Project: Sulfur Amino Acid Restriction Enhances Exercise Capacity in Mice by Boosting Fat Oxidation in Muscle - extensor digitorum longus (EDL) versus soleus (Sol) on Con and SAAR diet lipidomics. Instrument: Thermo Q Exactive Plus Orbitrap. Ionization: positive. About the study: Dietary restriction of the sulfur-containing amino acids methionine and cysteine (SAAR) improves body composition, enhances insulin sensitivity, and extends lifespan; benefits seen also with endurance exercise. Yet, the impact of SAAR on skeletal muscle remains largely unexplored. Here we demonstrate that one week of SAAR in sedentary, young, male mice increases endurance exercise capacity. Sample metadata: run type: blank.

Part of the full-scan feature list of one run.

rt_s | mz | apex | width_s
795 | 685.045 | 2.2e5 | 8
796 | 531.407 | 1.9e7 | 11
796 | 784.727 | 9.0e6 | 13
796 | 758.711 | 6.0e6 | 15
796 | 844.748 | 6.6e5 | 18
796 | 795.706 | 4.4e5 | 14
796 | 589.460 | 2.3e5 | 15
798 | 553.389 | 3.6e6 | 13
798 | 618.511 | 2.6e6 | 13
798 | 632.527 | 1.1e6 | 11
798 | 630.511 | 6.1e5 | 13
798 | 627.475 | 2.2e5 | 11
799 | 604.496 | 5.9e5 | 13
799 | 576.464 | 4.5e5 | 13
802 | 679.448 | 3.8e5 | 11
805 | 609.591 | 3.3e5 | 13
807 | 998.287 | 2.2e5 | 9
812 | 447.346 | 1.7e6 | 11
812 | 564.428 | 5.6e5 | 11
812 | 534.451 | 3.0e5 | 13
812 | 647.422 | 3.0e5 | 11
812 | 469.328 | 2.1e5 | 13
815 | 550.628 | 1.1e6 | 14
816 | 649.401 | 2.5e5 | 11
820 | 699.639 | 7.0e5 | 13
830 | 963.905 | 5.4e6 | 11
836 | 983.874 | 3.5e7 | 13
836 | 384.325 | 1.3e6 | 14
837 | 368.388 | 3.1e5 | 10
839 | 693.685 | 1.1e6 | 13
839 | 651.342 | 2.7e5 | 11
840 | 780.790 | 2.5e5 | 10
845 | 696.648 | 2.6e5 | 16
845 | 695.643 | 2.4e5 | 11
846 | 713.654 | 5.6e6 | 11
846 | 800.758 | 1.4e6 | 13
846 | 735.635 | 6.8e5 | 11
846 | 814.775 | 4.2e5 | 13
846 | 771.706 | 3.3e5 | 13
847 | 812.758 | 4.8e5 | 11
849 | 641.302 | 1.3e7 | 10
849 | 646.257 | 1.2e6 | 10
855 | 536.165 | 2.5e6 | 10
856 | 665.582 | 7.5e5 | 10
859 | 746.285 | 4.4e5 | 11
869 | 691.597 | 3.3e5 | 11
876 | 660.307 | 7.1e5 | 10
876 | 682.289 | 4.7e5 | 10
876 | 677.334 | 2.4e5 | 10
886 | 394.346 | 2.4e5 | 11
892 | 679.374 | 4.4e5 | 11
897 | 610.183 | 1.2e7 | 10
902 | 625.575 | 9.0e5 | 13
903 | 669.333 | 2.6e7 | 11
903 | 674.288 | 2.3e6 | 11
903 | 751.411 | 4.3e5 | 11
906 | 537.535 | 7.2e6 | 11
906 | 624.639 | 1.7e6 | 11
906 | 638.655 | 7.1e5 | 11
906 | 582.592 | 2.5e5 | 14
907 | 559.516 | 9.9e5 | 13
907 | 636.639 | 4.6e5 | 11
907 | 610.623 | 3.0e5 | 10
909 | 774.316 | 7.4e6 | 11
909 | 796.297 | 1.4e6 | 10
909 | 791.342 | 1.3e6 | 10
922 | 665.597 | 3.1e5 | 127
926 | 621.628 | 5.5e5 | 13
926 | 708.732 | 2.2e5 | 11
927 | 537.878 | 2.8e6 | 593
929 | 684.202 | 1.3e7 | 10
929 | 708.575 | 4.8e5 | 31
929 | 713.531 | 3.1e5 | 28
929 | 740.264 | 2.7e5 | 9
929 | 683.349 | 2.6e5 | 10
929 | 712.232 | 2.5e5 | 10
929 | 749.228 | 2.2e5 | 9
930 | 679.448 | 2.1e5 | 13
934 | 641.597 | 1.5e6 | 11
934 | 658.624 | 1.5e6 | 11
934 | 728.701 | 1.2e6 | 11
934 | 874.309 | 7.5e5 | 11
934 | 714.684 | 2.7e5 | 11
936 | 742.717 | 4.1e5 | 14
936 | 740.703 | 2.7e5 | 27
936 | 686.654 | 2.3e5 | 13
941 | 532.438 | 8.2e5 | 11
941 | 707.404 | 6.0e5 | 10
943 | 759.520 | 3.6e6 | 14
943 | 515.412 | 6.0e5 | 10
943 | 689.532 | 2.5e5 | 25
944 | 663.453 | 6.4e7 | 11
944 | 750.557 | 3.4e7 | 13
944 | 764.572 | 1.6e7 | 13
944 | 680.479 | 1.1e7 | 11
944 | 736.541 | 5.5e6 | 11
944 | 762.556 | 3.0e6 | 11
944 | 780.567 | 2.9e6 | 13
944 | 708.509 | 2.2e6 | 11
944 | 685.434 | 2.0e6 | 10
944 | 745.506 | 1.6e6 | 13
944 | 773.536 | 1.4e6 | 14
944 | 721.505 | 1.2e6 | 11
944 | 939.847 | 6.6e5 | 11
944 | 752.538 | 6.0e5 | 13
944 | 722.525 | 3.9e5 | 11
944 | 607.390 | 3.7e5 | 10
944 | 792.603 | 3.7e5 | 13
944 | 327.077 | 3.6e5 | 10
944 | 822.577 | 3.2e5 | 11
944 | 796.562 | 2.8e5 | 11
944 | 778.551 | 2.5e5 | 11
944 | 383.139 | 2.4e5 | 8
944 | 790.551 | 2.3e5 | 13
944 | 624.235 | 2.1e5 | 10
944 | 439.202 | 2.1e5 | 10
946 | 808.562 | 2.9e5 | 13
946 | 794.546 | 2.5e5 | 10
949 | 684.576 | 4.0e5 | 30
949 | 657.993 | 2.3e5 | 397
950 | 584.524 | 2.5e5 | 16
951 | 702.319 | 2.4e6 | 11
951 | 684.639 | 4.5e5 | 14
953 | 697.364 | 3.9e7 | 13
953 | 779.442 | 5.4e5 | 10
953 | 754.717 | 3.6e5 | 13
954 | 652.671 | 2.2e6 | 13
954 | 666.686 | 1.1e6 | 13
954 | 587.547 | 8.7e5 | 13
954 | 715.546 | 8.0e5 | 25
954 | 638.655 | 4.2e5 | 13
954 | 664.670 | 3.6e5 | 13
954 | 610.623 | 3.0e5 | 14
956 | 565.566 | 8.6e6 | 13
956 | 710.591 | 1.3e6 | 28
958 | 828.298 | 2.5e5 | 8
960 | 758.220 | 9.7e6 | 8
960 | 823.247 | 2.8e5 | 8
960 | 799.246 | 2.7e5 | 8
960 | 786.251 | 2.3e5 | 8
965 | 535.883 | 5.3e5 | 589
968 | 649.660 | 2.3e6 | 11
968 | 750.779 | 3.9e5 | 11
968 | 558.433 | 2.3e5 | 28
970 | 597.936 | 2.3e6 | 589
970 | 736.764 | 8.8e5 | 13
971 | 939.847 | 1.3e6 | 13
971 | 595.940 | 4.4e5 | 580
973 | 947.909 | 9.5e5 | 13
974 | 711.379 | 3.1e5 | 13
975 | 727.681 | 4.6e5 | 13
977 | 686.654 | 6.8e6 | 13
977 | 669.628 | 6.0e6 | 13
977 | 756.732 | 5.3e6 | 13
977 | 770.748 | 2.0e6 | 13
977 | 742.717 | 1.0e6 | 11
977 | 768.732 | 7.8e5 | 11
977 | 714.685 | 7.0e5 | 13
977 | 691.610 | 3.9e5 | 11
977 | 751.681 | 2.4e5 | 10
977 | 386.341 | 2.4e5 | 14
978 | 967.878 | 5.2e6 | 13
978 | 984.904 | 2.1e5 | 13
981 | 965.863 | 4.1e5 | 13
981 | 586.539 | 3.9e5 | 14
982 | 551.503 | 3.1e5 | 13
985 | 873.265 | 2.3e5 | 10
987 | 832.239 | 6.7e6 | 8
987 | 735.436 | 6.4e5 | 11
987 | 897.265 | 2.2e5 | 8
987 | 898.266 | 2.1e5 | 8
992 | 612.555 | 2.8e5 | 16
997 | 725.395 | 4.4e7 | 13
997 | 730.350 | 2.0e6 | 13
997 | 807.473 | 5.7e5 | 13
998 | 593.597 | 3.3e6 | 11
998 | 680.702 | 1.0e6 | 10
998 | 694.718 | 4.9e5 | 11
998 | 537.914 | 3.8e5 | 592
998 | 615.579 | 2.3e5 | 11
999 | 638.570 | 2.9e5 | 14
1001 | 947.910 | 1.4e6 | 13
1004 | 989.860 | 3.7e5 | 13
1005 | 967.878 | 9.9e6 | 13
1005 | 984.904 | 5.0e5 | 11
1005 | 772.272 | 2.5e5 | 8
1005 | 773.272 | 2.1e5 | 8
1007 | 677.691 | 2.1e5 | 11
1008 | 906.258 | 5.4e6 | 10
1009 | 947.284 | 2.3e5 | 8
1014 | 714.685 | 7.1e5 | 14
1015 | 784.763 | 5.3e5 | 11
1015 | 697.659 | 4.5e5 | 13
1016 | 739.411 | 3.6e5 | 11
1019 | 690.565 | 3.9e5 | 17
1021 | 614.571 | 5.2e5 | 14
1021 | 598.938 | 4.6e5 | 587
1022 | 548.503 | 5.8e5 | 11
1022 | 579.534 | 3.2e5 | 11
1022 | 628.550 | 2.3e5 | 20
1025 | 763.467 | 5.7e5 | 11
1028 | 980.277 | 4.0e6 | 8
1035 | 753.427 | 4.3e7 | 13
1035 | 758.381 | 1.4e6 | 11
1035 | 756.423 | 4.8e5 | 11
1036 | 835.505 | 5.4e5 | 13
1038 | 995.910 | 2.6e5 | 14
1039 | 666.566 | 3.5e5 | 14
1045 | 692.582 | 1.3e6 | 13
1045 | 702.646 | 4.7e5 | 11
1053 | 767.442 | 2.9e5 | 14
1056 | 679.430 | 6.1e5 | 13
1057 | 642.602 | 6.5e5 | 13
1057 | 656.582 | 3.6e5 | 16
1059 | 607.565 | 3.6e5 | 11
1060 | 791.498 | 4.7e5 | 13
1067 | 705.498 | 2.2e5 | 17
1069 | 792.604 | 2.5e5 | 18
1069 | 544.508 | 2.2e5 | 14
1070 | 781.458 | 3.7e7 | 11
1070 | 786.413 | 9.0e5 | 11
1070 | 699.596 | 6.3e5 | 11
1070 | 784.457 | 4.5e5 | 11
1071 | 863.536 | 5.9e5 | 10
1079 | 732.615 | 6.1e5 | 11
1086 | 795.473 | 2.4e5 | 13
1091 | 584.560 | 2.8e5 | 11
1093 | 819.530 | 3.0e5 | 13
1098 | 647.458 | 2.2e6 | 11
1101 | 809.489 | 2.7e7 | 11
1101 | 891.567 | 5.0e5 | 13
1101 | 814.444 | 4.9e5 | 11
1101 | 812.487 | 2.7e5 | 11
1112 | 712.643 | 3.0e5 | 15
1116 | 968.910 | 5.9e5 | 11
1116 | 951.884 | 3.9e5 | 11
1119 | 738.659 | 2.4e5 | 17
1122 | 666.599 | 2.8e5 | 161
1124 | 819.736 | 3.0e5 | 118
1128 | 764.675 | 3.6e5 | 14
1129 | 837.520 | 1.6e7 | 11
1129 | 840.520 | 2.5e5 | 10
1129 | 842.475 | 2.1e5 | 10
1131 | 919.599 | 2.7e5 | 11
1132 | 752.675 | 3.6e5 | 17
1136 | 790.688 | 2.5e5 | 11
1138 | 740.675 | 5.3e5 | 11
1139 | 778.691 | 4.7e5 | 15
1139 | 970.805 | 2.8e5 | 15
1145 | 766.691 | 9.7e5 | 15
1145 | 666.599 | 2.2e5 | 28
1146 | 550.555 | 5.9e5 | 13
1146 | 533.528 | 4.2e5 | 13
1147 | 818.733 | 5.2e5 | 122
1147 | 804.703 | 2.3e5 | 13
1149 | 754.691 | 5.4e5 | 15
1150 | 946.806 | 3.3e5 | 17
1150 | 576.570 | 2.1e5 | 18
1153 | 792.706 | 1.3e6 | 14
1154 | 865.552 | 7.9e6 | 11
1154 | 972.821 | 9.3e5 | 15
1156 | 780.706 | 1.3e6 | 14
1156 | 564.570 | 2.3e5 | 17
1159 | 818.722 | 6.8e5 | 11
1163 | 806.721 | 1.4e6 | 15
1163 | 768.707 | 1.2e6 | 14
1164 | 948.821 | 6.9e5 | 15
1168 | 864.800 | 2.5e5 | 17
1170 | 794.721 | 2.5e6 | 14
1170 | 974.837 | 1.5e6 | 17
1170 | 832.737 | 5.6e5 | 14
1170 | 844.736 | 2.3e5 | 21
1171 | 578.586 | 6.3e5 | 11
1173 | 782.722 | 1.6e6 | 15
1173 | 561.560 | 3.1e5 | 13
1173 | 896.769 | 2.8e5 | 11
1175 | 820.737 | 2.7e6 | 14
1178 | 604.602 | 2.1e5 | 17
1180 | 893.583 | 3.2e6 | 11
1180 | 890.816 | 2.3e5 | 17
1181 | 808.737 | 2.4e6 | 15
1181 | 846.753 | 1.1e6 | 17
1185 | 872.769 | 6.2e5 | 15
1187 | 796.737 | 2.3e6 | 14
1187 | 834.753 | 1.7e6 | 15
1187 | 878.816 | 2.5e5 | 32
1189 | 898.784 | 6.9e5 | 11
1191 | 904.831 | 2.3e5 | 29
1192 | 860.768 | 4.3e5 | 17
1194 | 822.753 | 3.4e6 | 14
1194 | 892.832 | 3.2e5 | 15
1198 | 810.753 | 1.9e6 | 15
1199 | 848.768 | 2.7e6 | 14
1201 | 606.618 | 4.9e5 | 14
1203 | 874.784 | 1.8e6 | 14
1203 | 906.847 | 2.2e5 | 34
1205 | 836.769 | 1.9e6 | 17
1205 | 921.614 | 1.2e6 | 11
1208 | 900.800 | 1.7e6 | 13
1210 | 862.784 | 8.5e5 | 17
1213 | 824.769 | 2.6e6 | 13
1213 | 894.847 | 2.1e5 | 14
1216 | 888.800 | 2.9e5 | 15
1219 | 850.784 | 2.6e6 | 13
1222 | 876.800 | 4.7e6 | 13
1223 | 946.879 | 2.5e5 | 14
1224 | 838.784 | 8.9e5 | 17
1226 | 902.816 | 6.5e6 | 13
1226 | 972.894 | 2.5e5 | 13
1229 | 369.351 | 8.8e5 | 21
1232 | 864.800 | 6.7e5 | 18
1233 | 949.646 | 3.8e5 | 13
1237 | 890.816 | 2.5e5 | 22
1241 | 852.800 | 1.3e6 | 11
1247 | 878.816 | 1.1e6 | 14
1251 | 904.832 | 1.4e6 | 13
